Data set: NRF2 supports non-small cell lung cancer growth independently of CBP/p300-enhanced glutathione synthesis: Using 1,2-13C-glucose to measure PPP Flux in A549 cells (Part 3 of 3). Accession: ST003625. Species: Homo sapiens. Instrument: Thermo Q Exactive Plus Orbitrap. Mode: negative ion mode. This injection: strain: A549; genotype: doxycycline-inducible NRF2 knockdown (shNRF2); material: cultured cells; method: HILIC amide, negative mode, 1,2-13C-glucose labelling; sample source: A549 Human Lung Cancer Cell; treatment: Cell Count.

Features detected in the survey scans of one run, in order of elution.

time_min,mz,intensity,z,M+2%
4.75,327.992,3.7e5,-,-
4.75,356.862,3.5e5,-,-
4.75,198.893,3.4e5,-,-
4.75,427.008,3.3e5,-,-
4.75,254.913,4.0e6,-,-
4.75,306.077,2.5e6,-,-
4.75,209.009,2.1e6,1,-
4.75,236.903,1.5e6,-,-
4.75,197.894,1.1e6,-,-
4.75,178.884,1.0e6,-,-
4.75,114.935,6.1e5,-,-
4.75,314.880,3.7e5,-,-
4.75,276.895,3.2e5,-,-
4.75,165.019,9.2e5,-,-
4.75,189.040,8.2e5,-,-
4.75,318.047,6.2e5,-,-
4.75,238.964,6.0e5,-,-
4.75,321.088,5.5e5,-,-
4.75,231.018,3.2e5,-,-
4.76,266.968,2.3e6,-,-
4.76,402.995,1.8e6,-,-
4.76,138.979,1.7e6,-,-
4.76,268.975,1.6e6,-,-
4.76,116.071,1.4e6,-,-
4.76,236.957,1.0e6,-,-
4.76,140.986,1.0e6,-,-
4.76,230.015,7.9e5,-,-
4.76,74.024,5.4e5,-,-
4.76,232.022,5.2e5,-,-
4.76,175.946,4.9e5,-,-
4.76,67.788,4.0e5,-,-
4.76,329.999,3.1e5,-,-
4.76,403.999,3.4e6,1,-
4.76,406.005,1.8e6,1,14
4.76,379.121,1.7e6,1,12
4.76,194.900,5.2e5,-,-
4.76,363.098,3.1e5,-,-
4.76,629.060,2.9e5,-,-
4.77,259.023,8.1e5,-,-
4.77,225.004,3.7e5,-,-
4.77,320.055,3.5e5,-,-
4.77,68.011,3.3e5,-,-
4.77,606.075,4.7e6,-,-
4.77,304.039,2.8e6,-,-
4.77,261.029,2.1e6,-,-
4.77,303.537,2.1e6,-,-
4.77,305.044,2.0e6,1,-
4.77,377.114,1.9e6,1,-
4.77,304.540,1.8e6,-,-
4.77,305.544,1.3e6,2,-
4.77,67.677,1.1e6,-,-
4.77,633.074,1.0e6,1,24
4.77,631.067,9.9e5,-,-
4.77,303.036,9.6e5,-,-
4.77,67.900,8.7e5,-,-
4.77,67.789,8.6e5,-,-
4.77,632.070,8.1e5,-,-
4.77,67.566,7.7e5,-,-
4.77,302.534,6.4e5,-,-
4.77,630.064,6.2e5,-,-
4.77,359.006,4.3e5,-,-
4.77,67.454,3.6e5,-,-
4.77,98.955,3.3e5,-,-
4.77,274.042,2.9e5,-,-
4.77,140.963,2.9e5,-,-
4.78,65.013,1.4e6,-,-
4.78,243.099,5.3e5,-,-
4.78,275.045,4.5e5,-,-
4.78,276.048,3.3e5,-,-
4.78,277.051,3.3e5,-,-
4.78,144.904,1.1e6,-,-
4.78,135.020,6.7e5,-,-
4.78,142.904,5.3e5,-,-
4.78,164.011,3.2e5,-,-
4.79,130.050,4.5e5,-,-
4.79,131.034,4.4e5,-,-
4.79,340.996,3.7e5,-,-
4.79,307.080,3.5e5,-,-
4.79,198.983,1.8e6,-,-
4.79,353.030,1.4e6,1,15
4.79,263.045,8.4e5,-,-
4.79,261.038,6.2e5,-,-
4.79,248.023,4.7e5,-,-
4.79,761.083,4.3e5,-,-
4.79,762.086,4.0e5,1,71
4.79,760.080,3.2e5,-,-
4.80,135.029,1.9e6,-,-
4.80,542.061,1.6e6,-,-
4.80,663.106,1.5e6,-,-
4.80,541.058,1.4e6,-,-
4.80,662.103,1.4e6,-,-
4.80,665.113,1.3e6,-,-
4.80,544.068,1.2e6,1,-
4.80,666.116,9.8e5,1,40
4.80,304.063,8.8e5,-,-
4.80,357.104,3.4e5,-,-
4.80,174.040,2.9e5,-,-
4.80,302.056,2.4e6,-,-
4.80,61.987,2.4e6,-,-
4.80,197.057,2.4e6,1,-
4.80,540.054,1.8e6,-,-
4.80,300.049,1.4e6,1,-
4.80,664.109,1.3e6,-,-
4.80,543.064,1.2e6,-,-
4.80,166.043,9.8e5,-,-
4.80,165.040,9.1e5,-,-
4.80,193.035,5.7e5,-,-
4.80,249.977,4.9e5,-,-
4.80,147.029,4.6e5,-,-
4.80,195.033,4.6e5,-,-
4.80,171.040,4.5e5,-,-
4.80,398.026,4.5e5,-,-
4.80,546.074,4.3e5,1,-
4.80,161.045,3.4e5,-,-
4.80,268.916,3.3e5,-,-
4.80,145.013,3.0e5,-,-
4.80,402.039,3.0e5,-,-
4.81,156.990,2.0e6,-,-
4.81,134.046,1.7e6,-,-
4.81,195.050,1.4e6,1,-
4.81,193.026,1.2e6,-,-
4.81,400.033,6.8e5,-,-
4.81,134.894,6.1e5,-,-
4.81,308.056,5.1e5,-,-
4.81,90.046,3.8e5,-,-
4.81,132.945,3.7e5,-,-
4.81,263.027,3.6e5,-,-
4.81,119.034,3.3e5,-,-
4.81,191.019,2.8e6,1,-
4.81,317.099,1.8e6,1,12
4.81,352.046,1.1e6,1,10
4.81,163.024,7.6e5,-,-
4.81,415.077,3.5e5,-,-
4.81,179.019,3.4e5,-,-
4.81,203.014,3.2e5,-,-
4.81,90.018,3.0e5,-,-
4.81,103.003,2.9e5,-,-
4.81,149.008,1.6e6,-,-
4.81,114.932,8.3e5,-,-
4.81,233.078,7.0e5,1,-
4.81,96.999,6.7e5,-,-
4.81,388.066,5.5e5,-,-
4.81,390.072,3.8e5,-,-
4.82,88.039,5.0e6,-,-
4.82,117.018,2.2e6,1,-
4.82,116.927,1.3e6,-,-
4.82,181.044,4.7e5,-,-
4.82,392.079,3.3e5,-,-
4.82,194.905,3.1e5,-,-
4.82,537.044,3.0e5,-,-
4.82,141.010,3.4e5,-,-
4.82,538.048,3.2e5,1,-
4.82,615.148,3.0e5,-,-
4.83,127.000,4.9e6,-,-
4.83,417.028,1.7e6,1,13
4.83,475.089,1.2e6,1,19
4.83,102.055,7.0e5,-,-
4.83,225.099,3.0e5,-,-
4.83,130.086,2.9e6,-,-
4.83,146.045,2.1e6,1,7
4.83,566.124,1.8e6,1,24
4.83,473.082,1.7e6,1,-
4.83,282.558,1.3e6,2,-
4.83,443.071,1.0e6,1,-
4.83,337.035,9.8e5,1,-
4.83,445.078,8.4e5,1,14
4.83,226.035,7.1e5,-,-
4.83,443.017,7.0e5,1,-
4.83,322.045,6.0e5,-,-
4.83,136.023,5.5e5,-,-
4.83,117.009,3.9e5,-,-
4.83,323.048,3.8e5,-,-
4.83,135.970,3.6e5,-,-
4.83,500.986,3.5e5,-,-
4.83,325.055,3.2e5,1,-
4.83,286.070,3.1e5,-,-
4.83,283.562,3.0e5,-,-
4.84,96.008,3.2e6,1,-
4.84,128.034,2.6e6,1,7
4.84,115.003,2.1e6,-,-
4.84,307.097,1.9e6,1,13
4.84,607.175,1.8e6,1,-
4.84,91.030,1.1e6,-,-
4.84,405.074,5.9e5,-,-
4.84,196.074,4.0e5,-,-
4.84,75.771,3.7e5,-,-
4.84,134.017,3.8e6,-,-
4.84,325.065,2.3e6,1,12
4.84,89.023,2.2e6,-,-
4.84,423.043,8.7e5,1,-
4.84,609.181,5.5e5,1,-
4.84,241.083,2.9e5,-,-
4.85,403.009,3.3e6,1,13
4.85,114.055,1.8e6,-,-
4.85,387.045,7.4e5,-,-
4.85,289.087,6.9e5,-,-
4.85,198.999,5.1e5,-,-
4.85,445.024,3.8e5,-,-
4.85,140.962,3.3e5,-,-
4.85,229.083,3.2e5,-,-
4.85,325.035,9.7e5,-,-
4.85,312.964,4.4e5,-,-
4.85,161.008,4.3e5,-,-
4.85,565.120,3.3e5,-,-
4.85,489.077,2.8e6,1,-
4.85,491.083,2.2e6,1,14
4.85,91.030,1.3e6,-,-
4.85,225.008,6.8e5,-,-
4.86,115.003,3.5e6,-,-
4.86,254.900,8.8e5,-,-
4.86,210.991,5.9e5,-,-
4.86,342.975,3.9e5,-,-
4.86,138.970,3.4e5,-,-
4.87,333.059,3.9e6,1,-
4.87,335.066,1.2e6,1,-
4.87,256.907,8.3e5,-,-
4.87,284.911,4.5e5,-,-
4.87,286.918,4.5e5,-,-
4.87,291.971,3.8e5,-,-
4.87,98.973,3.5e5,-,-
4.87,340.968,3.0e5,-,-
4.87,336.965,3.6e6,1,-
4.87,334.958,2.5e6,1,-
4.87,266.901,2.2e6,1,-
4.87,268.907,1.7e6,1,-
4.87,324.964,1.6e6,-,-
4.87,354.975,1.2e6,-,-
4.87,98.955,1.1e6,-,-
4.87,148.964,9.5e5,-,-
4.87,322.958,9.5e5,-,-
4.87,352.968,8.8e5,-,-
4.87,326.971,7.5e5,-,-
4.87,244.952,5.6e5,-,-
4.87,356.981,5.1e5,-,-
4.87,115.039,5.0e5,-,-
4.87,246.941,4.2e5,-,-
4.87,248.948,3.3e5,-,-
4.88,338.971,1.3e6,-,-
4.88,150.970,5.8e5,-,-
4.88,246.959,3.7e5,-,-
4.88,133.008,3.1e5,-,-
4.88,63.118,3.0e5,-,-
4.88,246.062,3.7e5,-,-
4.88,282.953,3.8e6,1,3
4.88,284.960,2.9e6,-,-
4.88,252.942,2.8e6,1,-
4.88,254.949,2.6e6,-,-
4.88,261.020,1.8e6,1,10
4.88,566.052,1.1e6,-,-
4.88,271.057,6.9e5,-,-
4.88,590.040,6.3e5,1,-
4.88,565.048,4.9e5,-,-
4.88,63.119,4.3e5,-,-
4.88,589.037,3.4e5,-,-
4.88,592.047,3.3e5,-,-
4.89,387.036,1.2e6,1,-
4.89,289.068,1.1e6,-,-
4.89,212.971,8.8e5,-,-
4.89,117.009,7.2e5,-,-
4.89,216.919,6.6e5,-,-
4.89,225.004,5.9e5,-,-
4.89,573.075,5.4e5,1,-
4.89,178.922,5.0e5,-,-
4.89,254.904,4.4e5,-,-
4.89,158.938,4.2e5,-,-
4.89,344.030,3.0e5,-,-
4.89,176.916,1.2e6,-,-
4.89,216.909,4.7e5,-,-
4.89,178.963,3.3e5,-,-
4.90,174.937,1.6e6,-,-
4.90,97.958,1.5e6,-,-
4.90,195.926,6.7e5,-,-
4.90,79.956,5.5e5,-,-
4.90,80.962,3.5e5,-,-
4.90,95.980,3.4e5,-,-
4.90,445.053,3.3e5,1,-
4.90,192.017,2.4e6,1,-
4.90,572.071,1.2e6,-,-
4.90,421.065,1.1e6,-,-
4.90,307.996,6.2e5,-,-
4.90,196.885,5.5e5,-,-
4.90,133.008,5.0e5,-,-
4.90,472.066,3.9e5,-,-
4.90,289.986,3.4e5,-,-
4.91,259.023,3.6e6,1,-
4.91,356.990,2.6e6,1,-
4.91,232.010,2.5e6,-,-
4.91,308.006,8.6e5,-,-
4.91,120.980,6.8e5,-,-
4.91,329.988,6.7e5,-,-
4.91,132.963,6.1e5,-,-
4.91,360.024,1.0e6,1,21
4.91,429.012,3.6e5,-,-
4.91,343.032,3.3e5,-,-
4.91,268.965,3.3e5,-,-
4.91,171.102,3.2e5,-,-
4.91,163.051,3.1e5,-,-
4.92,117.009,9.8e5,-,-
4.92,360.955,6.7e5,-,-
4.92,74.024,5.6e5,-,-
4.92,184.037,3.7e5,-,-
4.92,125.899,3.3e5,-,-
4.93,203.067,1.2e6,1,-
4.93,165.019,9.5e5,-,-
4.93,145.013,3.7e5,-,-
4.93,103.030,3.5e5,-,-
4.93,209.009,1.7e6,1,-
4.93,91.030,1.1e6,-,-
4.93,297.004,6.7e5,-,-
4.93,233.030,5.0e5,-,-
4.93,218.030,4.4e5,-,-
4.93,266.020,4.2e5,-,-
4.93,231.014,3.5e5,-,-
4.94,89.023,2.8e6,-,-
4.94,101.023,7.9e5,-,-
4.94,133.063,7.0e5,-,-
4.94,133.008,6.8e5,-,-
4.94,84.950,4.2e5,-,-
4.94,250.046,3.5e5,-,-
4.94,236.023,3.5e6,1,6
4.94,237.007,1.2e6,1,-
4.94,252.004,7.3e5,-,-
4.94,376.043,3.0e5,-,-
4.94,337.083,1.6e6,1,12
4.94,114.935,8.7e5,-,-
4.94,90.046,4.5e5,-,-
4.94,155.009,3.9e5,-,-
4.95,88.987,2.6e6,-,-
4.95,236.030,6.2e5,-,-
4.95,116.933,4.4e5,-,-
4.95,187.024,3.6e5,-,-
4.95,125.899,3.6e5,-,-
4.95,179.019,3.6e5,-,-
4.95,91.030,1.2e6,-,-
4.95,116.006,7.9e5,-,-
4.95,133.008,6.4e5,-,-
4.95,304.061,3.6e5,-,-
4.95,141.010,3.1e5,-,-
4.95,161.008,3.1e5,-,-
4.95,273.987,3.0e5,-,-
4.95,98.973,3.0e5,-,-
4.96,112.050,3.2e6,-,-
4.96,123.901,9.8e5,-,-
4.96,118.997,8.3e5,-,-
4.96,127.000,4.7e6,-,-
4.96,142.019,1.9e6,-,-
4.96,209.030,1.4e6,-,-
4.96,211.037,1.1e6,-,-
4.96,117.009,1.0e6,-,-
4.96,160.911,5.1e5,-,-
4.97,90.046,3.8e5,-,-
4.97,141.022,2.9e5,-,-
4.97,114.935,8.1e5,-,-
4.97,147.029,8.1e5,-,-
4.98,146.045,3.1e6,1,-
4.98,82.953,1.1e6,-,-
4.98,190.035,8.8e5,-,-
4.98,128.034,6.7e5,-,-
4.98,334.126,4.8e5,-,-
4.98,304.079,3.9e6,1,10
4.98,130.086,2.6e6,-,-
4.98,286.068,9.4e5,1,11
4.98,262.057,9.3e5,1,-
4.98,73.028,6.7e5,-,-
4.98,158.911,5.7e5,-,-
4.98,244.046,3.8e5,-,-
4.98,129.018,3.6e5,-,-
4.99,275.089,1.5e6,1,21
4.99,119.016,1.1e6,-,-
4.99,402.056,7.5e5,-,-
4.99,132.964,6.7e5,1,-
4.99,175.024,5.4e5,1,26
4.99,247.046,3.2e5,-,-
4.99,211.006,4.3e5,-,-
5.00,140.011,2.0e6,-,-
5.00,133.063,5.2e5,-,-
5.00,570.129,4.9e5,-,-
5.00,338.067,5.0e6,1,12
5.00,204.014,7.1e5,-,-
5.00,403.999,3.7e5,-,-
5.00,140.986,3.6e5,-,-
5.00,406.005,3.1e5,-,-
5.01,203.014,9.5e5,-,-
5.01,162.968,4.0e5,-,-
5.01,402.995,3.4e5,-,-
5.01,96.959,2.0e6,-,-
5.01,210.991,1.2e6,-,-
5.01,453.043,1.2e6,-,-
5.01,133.016,9.7e5,-,-
5.01,239.982,5.1e5,-,-
5.01,553.075,5.0e5,-,-
5.01,197.894,4.3e5,1,-
5.01,362.017,3.3e5,-,-
5.01,433.025,3.0e5,-,-
5.02,264.039,4.6e6,-,-
5.02,364.968,3.4e6,1,-
5.02,451.036,1.7e6,1,-
5.02,347.046,1.2e6,-,-
5.02,530.090,1.1e6,-,-
5.02,399.064,6.2e5,-,-
